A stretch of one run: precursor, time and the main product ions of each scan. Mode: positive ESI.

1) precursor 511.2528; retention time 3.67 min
70.0314 <14.3>
86.0656 <7.5>
120.0531 <6.8>
129.0771 <6.4>
130.0396 <12.9>
136.0507 <10.0>
183.1312 <7.8>
217.1156 <5.7>
227.1023 <100.0>
228.1054 <14.0>
229.1388 <12.8>
255.0984 <81.9>
256.1022 <16.5>
267.0746 <7.2>
268.0603 <9.8>
268.0941 <5.5>
283.0954 <18.2>
335.1396 <9.8>

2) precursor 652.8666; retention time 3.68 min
116.0439 <47.3>
169.1129 <55.3>
197.1097 <19.4>
226.1034 <24.8>
227.0872 <26.9>
245.1054 <21.7>
310.1295 <41.7>
342.1727 <52.2>
381.2056 <56.6>
409.2019 <100.0>
410.2054 <25.4>
427.2663 <20.7>
455.2601 <47.5>
480.2783 <19.4>
508.2740 <74.5>
583.3223 <70.6>
584.3271 <24.8>
607.3430 <21.8>

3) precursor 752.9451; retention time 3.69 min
70.0320 <4.5>
183.1294 <5.1>
189.0676 <7.3>
263.1255 <36.5>
264.1290 <6.3>
360.1836 <100.0>
361.1872 <25.2>
555.2665 <4.6>
751.4369 <6.4>

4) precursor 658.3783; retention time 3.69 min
70.0316 <14.8>
86.0653 <10.7>
120.0544 <14.1>
169.1128 <8.1>
183.1302 <14.2>
189.0684 <13.0>
211.1274 <14.1>
229.1385 <18.8>
245.0993 <100.0>
246.1040 <12.3>
263.1239 <13.9>
342.1738 <18.9>
360.1821 <9.8>
427.2667 <12.3>
455.2624 <16.8>
583.3242 <32.8>
584.3267 <12.1>
638.3522 <9.2>

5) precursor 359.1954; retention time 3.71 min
177.0679 <100.0>
178.0705 <10.0>
207.0810 <11.7>

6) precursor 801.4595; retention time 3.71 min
169.1129 <60.6>
183.1299 <29.2>
197.1105 <13.8>
211.1272 <37.7>
263.1253 <10.3>
338.1260 <47.1>
342.2301 <62.7>
343.2335 <12.5>
409.2019 <51.7>
410.2055 <13.5>
413.2068 <52.6>
437.1978 <100.0>
438.2018 <24.5>
550.2841 <36.0>
607.3083 <17.2>
681.4169 <10.9>
681.9210 <11.1>
799.4841 <11.1>

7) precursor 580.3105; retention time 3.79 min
70.0316 <54.2>
86.0655 <79.6>
118.0609 <37.9>
167.0614 <27.8>
169.1124 <100.0>
183.1306 <16.7>
189.0677 <15.2>
195.0549 <19.5>
197.1104 <32.3>
213.0710 <16.1>
229.1383 <23.4>
231.1551 <51.3>
241.0690 <20.6>
263.1261 <54.4>
338.1248 <19.6>
409.2027 <16.2>
424.2086 <42.4>
500.2840 <23.2>

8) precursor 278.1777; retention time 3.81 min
91.0241 <45.9>
105.0418 <56.8>
115.0272 <12.6>
117.0434 <63.1>
129.0444 <22.6>
155.0630 <42.3>
178.0577 <28.8>
179.0651 <32.7>
191.0666 <100.0>
192.0725 <26.0>
193.0816 <16.1>
203.0675 <28.7>
204.0753 <30.3>
205.0828 <53.7>
218.0924 <73.6>
233.1167 <82.3>
234.1197 <14.1>
278.1775 <38.4>

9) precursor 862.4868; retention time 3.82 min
169.1114 <2.8>
183.1294 <2.8>
189.0676 <3.6>
211.1275 <2.6>
229.1393 <3.3>
231.1548 <3.7>
409.2023 <2.6>
437.1982 <5.1>
441.3011 <2.9>
443.2193 <2.8>
741.9468 <3.0>
812.4482 <4.5>
812.9547 <2.7>
858.9286 <7.5>
859.4336 <6.7>
859.9332 <2.9>
860.4305 <2.6>
862.4865 <100.0>

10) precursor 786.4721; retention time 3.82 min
86.0661 <48.5>
183.1297 <57.5>
189.0671 <32.9>
211.1272 <67.6>
229.1389 <23.1>
231.1542 <100.0>
263.1252 <20.1>
324.2167 <30.0>
360.1854 <29.2>
393.2412 <44.1>
421.2384 <34.9>
441.3016 <63.6>
442.3072 <19.9>
478.2617 <44.5>
552.3198 <23.8>
566.3148 <30.7>
566.8179 <22.3>
614.8419 <26.0>

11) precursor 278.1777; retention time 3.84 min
91.0241 <54.0>
105.0416 <60.3>
115.0278 <15.7>
117.0433 <67.2>
129.0450 <23.7>
155.0633 <32.1>
178.0578 <27.6>
179.0650 <39.8>
191.0667 <100.0>
192.0720 <24.0>
193.0820 <15.0>
203.0678 <28.6>
204.0747 <31.9>
205.0831 <55.7>
218.0924 <63.9>
233.1166 <69.9>
251.0680 <26.2>
278.1777 <32.8>

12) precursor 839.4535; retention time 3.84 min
169.1128 <16.8>
227.0870 <22.3>
263.1279 <14.6>
310.1295 <15.0>
340.1783 <10.3>
381.2065 <28.5>
409.2023 <75.0>
410.2066 <17.6>
455.2619 <11.3>
480.2782 <24.8>
489.2339 <31.5>
508.2741 <100.0>
509.2779 <28.2>
583.3227 <49.8>
584.3262 <18.1>
607.3456 <44.0>
608.3478 <15.6>
809.4238 <12.1>

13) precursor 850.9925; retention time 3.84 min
86.0657 <18.9>
169.1128 <53.0>
183.1297 <20.8>
211.1276 <23.7>
231.1550 <44.3>
324.2188 <17.8>
338.1280 <26.9>
381.2084 <22.0>
409.2026 <100.0>
410.2034 <19.8>
437.1983 <76.0>
438.2014 <19.3>
441.3026 <35.6>
480.2800 <18.1>
508.2741 <79.1>
509.2764 <21.9>
550.2851 <35.4>
607.3415 <33.0>

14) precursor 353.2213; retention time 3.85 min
70.0339 <3.6>
86.0319 <3.1>
110.0459 <3.8>
130.9814 <4.7>
143.0102 <4.3>
163.0901 <3.6>
169.0856 <3.1>
193.0504 <3.1>
195.0351 <3.1>
211.0327 <4.9>
229.0438 <8.8>
230.0540 <3.5>
247.1024 <3.6>
257.0389 <3.2>
259.1138 <3.1>
351.1710 <8.4>
351.2032 <13.7>
353.2192 <100.0>

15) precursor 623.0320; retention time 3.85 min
189.0680 <8.5>
229.1399 <6.1>
273.1219 <4.8>
287.9370 <4.6>
289.9309 <5.4>
331.9438 <9.6>
351.9505 <6.6>
393.9639 <18.6>
413.9708 <12.0>
415.9664 <12.3>
455.9839 <16.1>
457.9785 <4.7>
475.9896 <18.9>
477.9845 <29.6>
540.0042 <90.3>
541.0063 <9.3>
558.0150 <27.1>
623.0319 <100.0>

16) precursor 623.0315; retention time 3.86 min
189.0673 <8.7>
229.1401 <4.4>
269.9234 <4.6>
289.9310 <7.9>
331.9450 <12.5>
351.9516 <7.9>
393.9644 <20.2>
413.9711 <14.5>
415.9670 <13.2>
455.9828 <20.6>
457.9796 <5.9>
475.9903 <21.3>
477.9861 <32.1>
478.9851 <4.4>
540.0043 <96.1>
541.0056 <9.6>
558.0147 <32.0>
623.0312 <100.0>

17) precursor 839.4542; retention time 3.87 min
86.0656 <14.9>
169.1130 <18.0>
189.0674 <19.6>
227.0883 <19.7>
244.1133 <12.0>
263.1270 <24.4>
310.1306 <19.4>
381.2077 <22.6>
409.2020 <77.3>
410.2051 <17.6>
480.2769 <22.9>
489.2339 <31.2>
508.2735 <100.0>
509.2783 <31.7>
583.3222 <45.4>
584.3205 <26.0>
607.3439 <51.1>
608.3467 <18.9>

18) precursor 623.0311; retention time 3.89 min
189.0682 <7.9>
269.9244 <4.6>
289.9320 <5.9>
290.9156 <5.8>
331.9438 <12.3>
351.9521 <9.7>
393.9639 <23.4>
395.9594 <4.6>
413.9706 <14.2>
415.9667 <13.7>
455.9836 <19.8>
457.9808 <6.5>
475.9902 <17.4>
477.9856 <36.9>
540.0041 <100.0>
541.0051 <10.8>
558.0153 <32.7>
623.0319 <95.5>

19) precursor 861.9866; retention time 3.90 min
70.0312 <7.7>
86.0648 <9.9>
120.0544 <5.1>
169.1131 <4.7>
183.1288 <5.0>
189.0690 <12.8>
211.1246 <6.6>
229.1402 <13.6>
231.1546 <7.9>
244.1145 <7.5>
263.1264 <11.0>
360.1870 <5.4>
858.4262 <5.2>
858.9186 <6.0>
859.4200 <5.2>
859.9242 <4.7>
860.4310 <4.8>
861.9838 <100.0>

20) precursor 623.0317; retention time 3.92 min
269.9220 <4.5>
289.9323 <6.2>
331.9444 <11.7>
351.9521 <9.5>
353.9475 <4.6>
393.9644 <19.6>
395.9591 <4.2>
413.9711 <12.6>
415.9671 <12.6>
455.9829 <17.5>
457.9801 <5.8>
475.9897 <21.3>
477.9853 <35.6>
478.9808 <4.0>
540.0041 <94.6>
541.0066 <10.1>
558.0149 <28.5>
623.0320 <100.0>

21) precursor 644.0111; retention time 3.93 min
70.0317 <12.6>
86.0655 <11.7>
120.0541 <10.4>
127.0621 <11.5>
129.0780 <9.2>
169.1133 <10.1>
171.0561 <10.5>
183.1277 <10.9>
189.0703 <8.6>
227.1013 <28.5>
229.1379 <18.1>
255.0984 <91.9>
263.1251 <11.1>
283.0956 <100.0>
284.0994 <13.5>
380.1521 <42.3>
381.1560 <9.3>
644.0081 <16.9>

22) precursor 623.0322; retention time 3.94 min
189.0680 <8.8>
287.9361 <4.3>
289.9321 <6.6>
331.9441 <10.2>
351.9526 <8.9>
353.9470 <4.7>
373.9566 <4.3>
393.9641 <21.6>
413.9716 <12.4>
415.9670 <10.8>
455.9829 <16.0>
457.9786 <5.3>
475.9910 <18.8>
477.9851 <36.9>
540.0043 <91.6>
541.0067 <9.9>
558.0156 <29.5>
623.0320 <100.0>

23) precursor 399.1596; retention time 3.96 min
167.0390 <9.7>
185.0513 <33.4>
186.0529 <4.3>
195.0367 <4.7>
213.0485 <27.2>
248.1023 <12.3>
249.1039 <4.1>
266.1158 <100.0>
267.1183 <20.1>

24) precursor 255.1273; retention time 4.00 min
86.0657 <12.9>
105.0417 <19.8>
112.0118 <17.2>
133.0759 <25.8>
138.9967 <89.5>
147.0562 <18.8>
148.9874 <8.6>
149.0738 <14.2>
153.0146 <64.7>
161.0736 <24.2>
162.0822 <66.5>
180.0409 <8.9>
181.0482 <27.9>
193.0499 <12.7>
195.0645 <100.0>
196.0692 <18.9>
207.0934 <8.2>
213.0767 <21.3>

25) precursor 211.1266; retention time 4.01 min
70.0313 <16.0>
86.0650 <15.0>
91.0247 <6.6>
98.0301 <27.3>
114.0645 <20.2>
122.9973 <10.6>
138.1040 <33.0>
140.0241 <6.7>
154.0511 <51.7>
155.1322 <6.7>
167.0398 <22.5>
169.0556 <100.0>
183.1288 <13.5>
185.0510 <8.6>
192.0506 <9.1>
193.0572 <82.7>
194.0591 <13.1>
211.1280 <34.1>

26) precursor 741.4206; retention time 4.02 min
227.1021 <10.0>
231.1530 <5.2>
255.0986 <46.0>
256.1021 <7.5>
283.0953 <97.4>
284.0988 <18.8>
380.1533 <100.0>
381.1558 <27.0>
465.2459 <10.1>
493.2409 <26.6>
494.2460 <8.8>
606.3251 <5.3>

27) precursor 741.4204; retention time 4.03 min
183.1289 <4.3>
211.1268 <5.3>
227.1024 <8.3>
231.1544 <4.5>
255.0990 <49.7>
256.1034 <8.1>
283.0957 <100.0>
284.0995 <17.1>
380.1535 <88.6>
381.1565 <21.2>
465.2448 <8.5>
493.2417 <24.0>
494.2443 <6.4>
606.3279 <4.9>

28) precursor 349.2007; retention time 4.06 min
130.9772 <5.7>
136.0475 <1.9>
140.0098 <2.3>
148.9894 <1.9>
167.0007 <2.4>
175.0645 <1.9>
193.0773 <9.3>
197.0859 <1.9>
207.0986 <2.0>
217.0883 <2.0>
220.0396 <3.1>
237.0695 <10.7>
347.1702 <5.2>
349.1995 <100.0>

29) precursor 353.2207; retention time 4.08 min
91.0236 <11.4>
117.0286 <6.0>
120.0550 <6.3>
130.9758 <10.8>
148.9895 <10.2>
160.0910 <6.0>
171.0385 <5.7>
181.0772 <5.8>
193.0782 <28.1>
203.0881 <5.6>
208.0948 <26.2>
211.0640 <5.8>
223.0335 <5.9>
254.1039 <21.3>
259.1545 <17.8>
263.1493 <5.0>
351.2102 <44.1>
353.2206 <100.0>

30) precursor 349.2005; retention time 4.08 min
70.0313 <3.9>
107.0587 <2.8>
120.0548 <3.7>
130.9746 <5.1>
148.9886 <3.1>
161.0748 <5.5>
193.0786 <12.4>
202.1417 <4.0>
203.0871 <6.1>
208.0951 <7.4>
234.0528 <3.8>
235.0610 <4.7>
235.1548 <3.8>
237.0685 <10.1>
254.1023 <5.7>
259.1559 <6.3>
277.1288 <3.1>
349.2005 <100.0>

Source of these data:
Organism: Micrococcus sp.
Mass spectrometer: impact HD
Sample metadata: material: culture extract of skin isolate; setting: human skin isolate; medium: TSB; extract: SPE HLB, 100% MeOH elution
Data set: Human Skin Microbiome Isolates
MassIVE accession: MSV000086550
